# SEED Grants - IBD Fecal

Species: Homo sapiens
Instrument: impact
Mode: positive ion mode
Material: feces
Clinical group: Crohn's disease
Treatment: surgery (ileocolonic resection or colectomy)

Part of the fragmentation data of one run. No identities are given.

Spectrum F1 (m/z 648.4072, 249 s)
73.0313 (0.050)
80.0570 (0.091)
89.0634 (0.265)
102.0706 (0.202)
124.0837 (0.319)
131.0723 (0.055)
133.0878 (1.000)
144.0769 (0.075)
155.1027 (0.195)
175.0988 (0.070)
177.1169 (0.300)
645.3538 (0.065)
645.8731 (0.066)
646.3765 (0.083)

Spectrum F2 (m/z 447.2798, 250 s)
89.0619 (0.081)
128.0728 (0.132)
133.0870 (0.058)
430.3407 (1.000)
431.3430 (0.274)
432.3466 (0.038)

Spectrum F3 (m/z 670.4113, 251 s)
80.0584 (0.105)
87.0472 (0.086)
89.0618 (0.379)
102.0689 (0.246)
124.0823 (0.383)
133.0886 (1.000)
146.0965 (0.211)
155.1026 (0.151)
166.0934 (0.151)
168.1083 (0.111)
177.1144 (0.481)
221.1428 (0.155)
622.0425 (0.085)
667.3767 (0.149)

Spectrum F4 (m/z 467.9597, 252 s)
89.0610 (1.000)
102.0688 (0.322)
124.0826 (0.278)
133.0867 (0.930)
144.0791 (0.223)
166.0951 (0.211)
177.1138 (0.680)
178.1166 (0.120)
207.0625 (0.114)
345.1504 (0.130)
349.1929 (0.113)
393.2152 (0.149)
435.2344 (0.119)
437.2432 (0.266)

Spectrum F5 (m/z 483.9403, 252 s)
89.0610 (0.116)
133.0880 (0.156)
144.0790 (0.098)
177.1124 (0.072)
207.0584 (0.075)
233.0726 (0.108)
251.0822 (0.122)
277.0996 (0.145)
321.1260 (0.062)
467.2621 (0.063)
468.3153 (0.087)
481.9331 (1.000)
482.2690 (0.753)
483.9395 (0.852)

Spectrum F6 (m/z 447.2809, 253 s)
80.0569 (0.053)
89.0614 (0.046)
102.0707 (0.055)
110.0723 (0.049)
128.0763 (0.051)
133.0896 (0.127)
430.3418 (1.000)
431.3473 (0.199)

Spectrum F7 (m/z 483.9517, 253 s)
89.0616 (0.689)
102.0698 (0.243)
124.0826 (0.403)
133.0869 (1.000)
144.0780 (0.296)
166.0907 (0.124)
177.1137 (0.465)
221.1419 (0.188)
251.0843 (0.160)
437.2414 (0.200)
468.3198 (0.453)
481.2708 (0.227)
481.9324 (0.986)
482.2673 (0.593)

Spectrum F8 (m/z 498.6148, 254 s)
89.0610 (0.085)
133.0879 (0.209)
144.0772 (0.064)
166.0901 (0.058)
177.1150 (0.094)
188.1067 (0.057)
207.0569 (0.052)
218.1033 (0.050)
233.0716 (0.059)
251.0835 (0.090)
481.9307 (0.097)
482.2722 (0.062)
496.6072 (1.000)
496.9432 (0.840)

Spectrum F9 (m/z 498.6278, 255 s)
73.0307 (0.175)
89.0611 (0.823)
102.0685 (0.340)
124.0822 (0.280)
133.0871 (1.000)
144.0784 (0.237)
146.0959 (0.157)
166.0914 (0.160)
177.1137 (0.564)
221.1387 (0.177)
437.2414 (0.210)
481.2668 (0.219)
496.6072 (0.457)
496.9429 (0.505)

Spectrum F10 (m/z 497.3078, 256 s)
73.0301 (0.132)
80.0553 (0.174)
87.0469 (0.141)
89.0611 (0.865)
102.0694 (0.360)
124.0814 (0.335)
133.0865 (1.000)
144.0795 (0.281)
146.0932 (0.130)
166.0884 (0.188)
177.1133 (0.577)
393.2150 (0.240)
437.2402 (0.190)
481.2666 (0.159)

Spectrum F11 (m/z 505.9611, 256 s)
89.0607 (0.937)
102.0692 (0.258)
124.0831 (0.251)
133.0860 (1.000)
137.0650 (0.160)
144.0771 (0.468)
152.0604 (0.148)
166.0902 (0.271)
174.0766 (0.232)
177.1131 (0.695)
196.0892 (0.190)
218.1018 (0.182)
221.1404 (0.225)
481.2683 (0.154)

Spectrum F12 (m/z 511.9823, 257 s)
80.0567 (0.111)
87.0455 (0.175)
89.0607 (0.635)
102.0684 (0.301)
124.0822 (0.244)
133.0867 (1.000)
144.0775 (0.261)
146.0942 (0.218)
166.0918 (0.105)
177.1137 (0.414)
349.1848 (0.126)
393.2134 (0.212)
437.2404 (0.108)
481.2650 (0.117)

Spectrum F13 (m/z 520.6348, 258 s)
58.0439 (0.099)
80.0557 (0.117)
89.0613 (0.615)
102.0694 (0.257)
124.0811 (0.326)
133.0869 (1.000)
134.0888 (0.104)
144.0789 (0.300)
166.0896 (0.210)
174.0747 (0.110)
177.1130 (0.483)
188.1021 (0.107)
196.0873 (0.138)
221.1422 (0.151)

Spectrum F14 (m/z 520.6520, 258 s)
58.0445 (0.079)
73.0297 (0.214)
80.0553 (0.127)
87.0460 (0.085)
89.0604 (0.786)
102.0683 (0.372)
117.0914 (0.058)
124.0805 (0.277)
133.0859 (1.000)
144.0772 (0.093)
146.0946 (0.102)
177.1128 (0.374)
188.1042 (0.058)
221.1395 (0.078)

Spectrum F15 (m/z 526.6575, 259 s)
73.0298 (0.098)
89.0601 (0.575)
102.0676 (0.350)
124.0809 (0.240)
133.0860 (1.000)
134.0892 (0.080)
144.0767 (0.289)
146.0943 (0.155)
166.0897 (0.133)
177.1120 (0.411)
221.1392 (0.118)
305.1602 (0.081)
437.2380 (0.107)
481.2650 (0.149)

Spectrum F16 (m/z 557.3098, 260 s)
89.0601 (0.095)
102.0678 (0.026)
124.0810 (0.032)
133.0852 (0.242)
144.0769 (0.107)
146.0914 (0.029)
166.0905 (0.069)
177.1124 (0.149)
188.1040 (0.043)
221.1376 (0.039)
437.2351 (0.026)
555.3029 (0.396)
555.6373 (0.291)
557.3104 (1.000)

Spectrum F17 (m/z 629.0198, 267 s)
89.0583 (0.388)
102.0657 (0.146)
124.0784 (0.216)
133.0831 (1.000)
134.0871 (0.074)
144.0735 (0.424)
146.0906 (0.173)
155.0944 (0.086)
166.0871 (0.267)
177.1083 (0.588)
188.0996 (0.160)
210.1127 (0.107)
221.1347 (0.168)
569.3074 (0.076)

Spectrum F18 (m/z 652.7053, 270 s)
73.0267 (0.078)
80.0523 (0.149)
87.0420 (0.117)
89.0571 (0.485)
102.0647 (0.299)
124.0756 (0.324)
133.0809 (1.000)
134.0845 (0.074)
144.0713 (0.188)
146.0883 (0.167)
155.0933 (0.126)
166.0837 (0.135)
177.1061 (0.456)
221.1301 (0.108)

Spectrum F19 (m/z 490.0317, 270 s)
73.0266 (0.266)
80.0519 (0.196)
89.0572 (1.000)
102.0635 (0.358)
124.0755 (0.284)
133.0807 (0.913)
139.0469 (0.128)
146.0878 (0.150)
174.0649 (0.110)
177.1070 (0.361)
196.0805 (0.101)
251.0717 (0.106)
437.2217 (0.110)
488.4940 (0.124)

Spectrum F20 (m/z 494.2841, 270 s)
58.0425 (0.203)
73.0269 (0.234)
80.0537 (0.227)
89.0568 (0.908)
102.0642 (0.302)
124.0761 (0.363)
133.0805 (1.000)
144.0723 (0.292)
146.0901 (0.184)
166.0846 (0.188)
177.1052 (0.580)
233.0629 (0.165)
393.1978 (0.195)
481.2420 (0.211)

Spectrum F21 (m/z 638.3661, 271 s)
87.0419 (0.093)
89.0568 (0.487)
102.0640 (0.272)
117.0876 (0.088)
124.0769 (0.223)
133.0805 (1.000)
134.0842 (0.110)
144.0712 (0.190)
146.0888 (0.186)
155.0915 (0.076)
159.0937 (0.066)
177.1059 (0.466)
221.1301 (0.095)
254.1342 (0.083)

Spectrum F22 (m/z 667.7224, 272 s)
73.0290 (0.086)
87.0424 (0.131)
89.0580 (0.690)
102.0662 (0.255)
124.0776 (0.529)
133.0827 (1.000)
144.0714 (0.122)
146.0892 (0.369)
155.0963 (0.214)
166.0855 (0.155)
177.1080 (0.636)
188.0999 (0.143)
221.1337 (0.191)
355.2571 (0.094)

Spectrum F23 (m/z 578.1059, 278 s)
73.0300 (0.184)
80.0557 (0.189)
87.0454 (0.157)
89.0605 (0.619)
102.0686 (0.370)
124.0814 (0.381)
133.0863 (1.000)
134.0888 (0.075)
144.0773 (0.157)
146.0945 (0.170)
155.0998 (0.107)
166.0907 (0.087)
177.1130 (0.375)
221.1401 (0.084)

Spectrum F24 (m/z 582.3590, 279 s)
73.0298 (0.145)
80.0556 (0.184)
89.0601 (0.553)
102.0686 (0.420)
124.0809 (0.411)
133.0869 (1.000)
144.0770 (0.231)
146.0949 (0.202)
166.0903 (0.194)
168.1091 (0.123)
177.1126 (0.503)
221.1392 (0.139)
437.2404 (0.100)
569.3209 (0.103)

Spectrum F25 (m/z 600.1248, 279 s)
73.0303 (0.157)
80.0567 (0.193)
87.0455 (0.133)
89.0617 (0.576)
102.0692 (0.386)
124.0823 (0.355)
133.0878 (1.000)
134.0905 (0.067)
144.0790 (0.136)
146.0963 (0.164)
155.1014 (0.120)
166.0927 (0.089)
177.1148 (0.389)
221.1426 (0.077)

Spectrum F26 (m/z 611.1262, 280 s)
73.0309 (0.118)
80.0567 (0.124)
87.0462 (0.103)
89.0616 (0.541)
102.0694 (0.344)
124.0825 (0.370)
133.0880 (1.000)
144.0791 (0.166)
146.0960 (0.213)
155.1019 (0.122)
166.0932 (0.132)
177.1148 (0.469)
188.1062 (0.076)
221.1421 (0.119)

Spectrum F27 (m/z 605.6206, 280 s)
73.0302 (0.123)
80.0564 (0.141)
89.0614 (0.528)
102.0696 (0.279)
124.0824 (0.395)
133.0878 (1.000)
144.0784 (0.238)
146.0956 (0.245)
166.0918 (0.226)
177.1147 (0.427)
188.1049 (0.090)
221.1427 (0.146)
437.2444 (0.091)
481.2706 (0.089)

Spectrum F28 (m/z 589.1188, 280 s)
80.0573 (0.115)
87.0454 (0.103)
89.0617 (0.519)
102.0691 (0.324)
124.0830 (0.267)
133.0876 (1.000)
144.0803 (0.130)
146.0957 (0.110)
166.0933 (0.132)
177.1142 (0.438)
188.1065 (0.114)
413.2414 (0.087)
464.2282 (0.170)
465.2335 (0.201)

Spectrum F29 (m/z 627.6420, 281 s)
80.0576 (0.129)
87.0465 (0.090)
89.0629 (0.522)
102.0707 (0.327)
124.0839 (0.378)
133.0892 (1.000)
144.0812 (0.318)
146.0982 (0.239)
155.1039 (0.096)
166.0946 (0.263)
177.1167 (0.478)
188.1077 (0.150)
210.1220 (0.108)
221.1437 (0.160)

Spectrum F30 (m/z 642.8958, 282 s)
73.0319 (0.094)
80.0580 (0.092)
89.0629 (0.480)
102.0706 (0.321)
124.0845 (0.334)
133.0894 (1.000)
144.0807 (0.259)
146.0978 (0.220)
155.1034 (0.125)
166.0942 (0.191)
168.1117 (0.083)
177.1169 (0.520)
188.1082 (0.136)
221.1445 (0.127)
